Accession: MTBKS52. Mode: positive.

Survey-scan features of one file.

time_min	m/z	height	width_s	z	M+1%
15.47	100.958	2.0e1	7	-	-
15.47	494.800	1.3e1	4	-	-
15.47	827.499	1.3e1	4	-	-
15.47	355.276	1.2e1	7	-	-
15.48	223.988	5.9e1	6	-	-
15.48	630.581	5.6e1	5	-	-
15.48	497.483	2.7e1	11	-	-
15.48	471.335	2.6e1	3	-	-
15.48	688.682	2.1e1	4	-	-
15.48	631.576	1.8e1	4	-	-
15.49	565.543	5.5e1	6	-	-
15.49	561.516	3.7e1	17	-	-
15.49	527.521	3.1e1	12	-	-
15.49	453.768	2.8e1	4	-	-
15.49	651.648	2.7e1	6	-	-
15.49	514.533	2.5e1	6	-	-
15.49	490.437	2.2e1	4	-	-
15.49	110.018	2.0e1	11	-	-
15.49	464.411	1.7e1	6	-	-
15.49	657.624	1.7e1	7	-	-
15.50	594.581	7.5e1	5	-	-
15.50	596.606	6.8e1	4	-	-
15.50	636.638	6.6e1	6	-	-
15.50	616.573	5.9e1	12	-	-
15.50	610.619	5.1e1	6	-	-
15.50	553.549	4.7e1	4	-	-
15.50	635.630	3.7e1	4	-	-
15.50	589.545	3.5e1	6	-	-
15.51	664.652	4.5e1	5	-	-
15.51	690.682	3.7e1	6	1	64
15.51	575.523	3.7e1	4	-	-
15.51	607.600	3.6e1	3	-	-
15.51	677.677	3.1e1	6	-	-
15.51	143.067	3.1e1	15	-	-
15.51	470.474	2.4e1	5	-	-
15.51	507.479	1.9e1	4	-	-
15.51	158.958	1.8e1	7	-	-
15.52	546.498	5.9e1	6	-	-
15.52	605.587	4.3e1	10	-	-
15.52	586.519	4.2e1	5	-	-
15.52	644.608	4.1e1	4	1	62
15.52	509.486	3.2e1	6	-	-
15.52	468.445	3.0e1	11	-	-
15.52	681.676	1.6e1	5	-	-
15.52	167.985	1.1e1	4	-	-
15.53	540.542	7.3e1	12	-	-
15.53	582.581	6.1e1	12	1	47
15.53	663.639	2.6e1	10	-	-
15.53	612.644	1.8e1	4	-	-
15.53	101.966	1.8e1	2	-	-
15.53	627.554	1.7e1	4	-	-
15.53	719.712	1.5e1	7	-	-
15.53	650.657	5.4e1	4	-	-
15.53	484.478	4.3e1	9	1	45
15.53	441.320	3.9e1	4	-	-
15.53	621.609	3.3e1	3	-	-
15.54	551.522	5.2e1	7	-	-
15.54	496.485	5.2e1	6	-	-
15.54	186.980	5.0e1	11	-	-
15.54	567.555	4.7e1	6	-	-
15.54	506.460	4.3e1	4	-	-
15.54	683.615	1.5e1	4	-	-
15.54	597.476	1.3e1	6	-	-
15.54	571.582	1.3e1	3	-	-
15.54	105.950	1.2e1	8	-	-
15.55	616.582	6.0e1	3	-	-
15.55	652.662	5.5e1	6	-	-
15.55	593.574	4.7e1	6	-	-
15.55	603.565	3.2e1	4	-	-
15.55	143.067	3.1e1	15	-	-
15.55	598.507	3.0e1	4	-	-
15.55	720.720	1.9e1	5	-	-
15.55	515.373	1.8e1	3	-	-
15.55	669.622	1.7e1	4	-	-
15.56	634.615	6.7e1	6	1	58
15.56	508.483	6.1e1	18	-	-
15.56	647.617	3.4e1	6	-	-
15.56	556.588	2.8e1	5	-	-
15.56	470.463	2.7e1	6	-	-
15.56	673.646	2.1e1	5	-	-
15.56	696.646	1.7e1	7	-	-
15.56	458.461	1.2e1	3	-	-
15.57	539.533	4.2e1	3	-	-
15.57	165.987	2.6e1	4	-	-
15.57	615.571	2.5e1	10	-	-
15.57	703.671	1.8e1	5	-	-
15.58	560.512	6.5e1	20	-	-
15.58	506.467	4.9e1	13	-	-
15.58	658.621	4.6e1	12	-	-
15.58	591.564	4.3e1	8	-	-
15.58	544.483	3.4e1	4	-	-
15.58	466.423	1.8e1	5	-	-
15.58	188.971	1.2e1	7	-	-
15.58	593.267	5.1e1	4	-	-
15.58	591.557	4.9e1	11	-	-
15.58	558.504	4.4e1	4	-	-
15.58	607.587	4.2e1	4	-	-
15.58	598.526	3.6e1	5	-	-
15.58	533.470	2.0e1	5	-	-
15.58	724.630	1.1e1	4	-	-
15.59	648.639	6.0e1	8	-	-
15.59	558.496	3.9e1	14	-	-
15.59	143.063	2.4e1	4	-	-
15.59	728.691	1.5e1	4	-	-
15.60	656.594	3.8e1	6	-	-
15.60	527.531	3.1e1	4	-	-
15.60	138.973	2.7e1	5	-	-
15.60	158.963	2.6e1	4	-	-
15.61	144.982	7.0e1	27	-	-
15.61	628.566	5.3e1	8	-	-
15.61	575.529	3.7e1	6	-	-
15.61	495.462	2.5e1	6	-	-
15.62	600.413	6.4e1	5	-	-
15.62	498.499	5.6e1	29	-	-
15.62	546.493	5.2e1	6	-	-
15.62	595.589	4.1e1	8	-	-
15.62	535.494	3.6e1	10	-	-
15.62	492.454	3.6e1	6	-	-
15.62	521.480	2.9e1	5	-	-
15.62	681.691	1.7e1	6	-	-
15.63	599.402	6.2e1	5	-	-
15.63	690.690	3.8e1	2	-	-
15.63	504.453	3.2e1	3	-	-
15.63	561.507	2.8e1	7	-	-
15.63	705.702	1.6e1	4	-	-
15.64	662.656	6.5e1	7	-	-
15.64	644.599	5.6e1	13	-	-
15.64	635.618	4.0e1	4	-	-
15.64	589.560	3.7e1	7	-	-
15.64	714.679	3.1e1	8	-	-
15.64	601.387	2.8e1	3	-	-
15.64	114.015	1.8e1	11	-	-
15.64	430.911	1.7e1	6	-	-
15.64	113.517	1.1e1	6	-	-
15.64	621.602	4.2e1	6	-	-
15.64	589.545	3.8e1	6	-	-
15.64	691.676	2.6e1	10	-	-
15.64	689.667	2.5e1	4	-	-
15.64	668.601	2.4e1	7	-	-
15.64	573.516	2.4e1	3	-	-
15.64	284.909	1.6e1	5	-	-
15.65	496.478	6.8e1	6	-	-
15.65	593.571	5.2e1	5	-	-
15.65	649.628	3.3e1	3	-	-
15.65	509.477	3.2e1	13	-	-
15.65	468.457	3.0e1	4	-	-
15.65	659.623	2.2e1	3	-	-
15.65	495.473	2.2e1	5	-	-
15.65	742.704	1.9e1	4	-	-
15.65	671.609	1.8e1	6	-	-
15.65	471.466	1.3e1	8	-	-
15.66	636.629	7.0e1	13	-	-
15.66	630.590	6.2e1	11	-	-
15.66	674.654	5.5e1	10	-	-
15.66	716.696	3.3e1	7	-	-
15.66	142.990	2.9e1	14	-	-
15.66	486.491	2.2e1	8	-	-
15.67	512.511	7.0e1	27	-	-
15.67	526.520	6.1e1	5	-	-
15.67	539.533	4.9e1	3	-	-
15.67	556.563	4.5e1	4	-	-
15.67	678.682	4.1e1	4	-	-
15.67	698.650	2.9e1	13	-	-
15.67	483.460	1.4e1	5	-	-
15.67	429.409	1.1e1	5	-	-
15.68	563.533	4.8e1	9	-	-
15.68	595.599	4.0e1	3	-	-
15.68	518.456	3.6e1	4	-	-
15.68	514.524	3.0e1	9	-	-
15.68	598.499	2.9e1	6	-	-
15.68	158.967	2.7e1	4	-	-
15.68	730.723	1.4e1	5	-	-
15.69	544.491	3.5e1	8	-	-
15.69	629.576	3.1e1	5	-	-
15.69	450.413	1.5e1	8	-	-
15.69	789.681	1.3e1	5	-	-
15.69	582.584	7.4e1	13	-	-
15.69	642.592	4.1e1	8	-	-
15.69	499.496	2.8e1	10	-	-
15.69	143.067	2.8e1	4	-	-
15.69	645.599	2.6e1	5	-	-
15.69	500.509	2.0e1	3	-	-
15.70	624.634	6.4e1	9	1	46
15.70	581.580	4.5e1	8	-	-
15.70	623.614	4.2e1	7	-	-
15.70	686.643	3.4e1	5	-	-
15.70	265.962	1.6e1	4	-	-
15.70	136.015	1.4e1	3	-	-
15.70	101.962	1.3e1	6	-	-
15.71	484.472	4.6e1	2	-	-
15.71	506.461	4.3e1	4	-	-
15.71	702.686	3.1e1	3	-	-
15.71	138.977	2.3e1	11	-	-
15.72	565.544	6.4e1	10	-	-
15.72	597.600	3.5e1	3	-	-
15.72	661.635	3.3e1	8	-	-
15.72	245.881	1.6e1	4	-	-
15.73	157.083	6.2e1	22	-	-
15.73	141.981	5.7e1	12	-	-
15.73	569.568	4.3e1	7	-	-
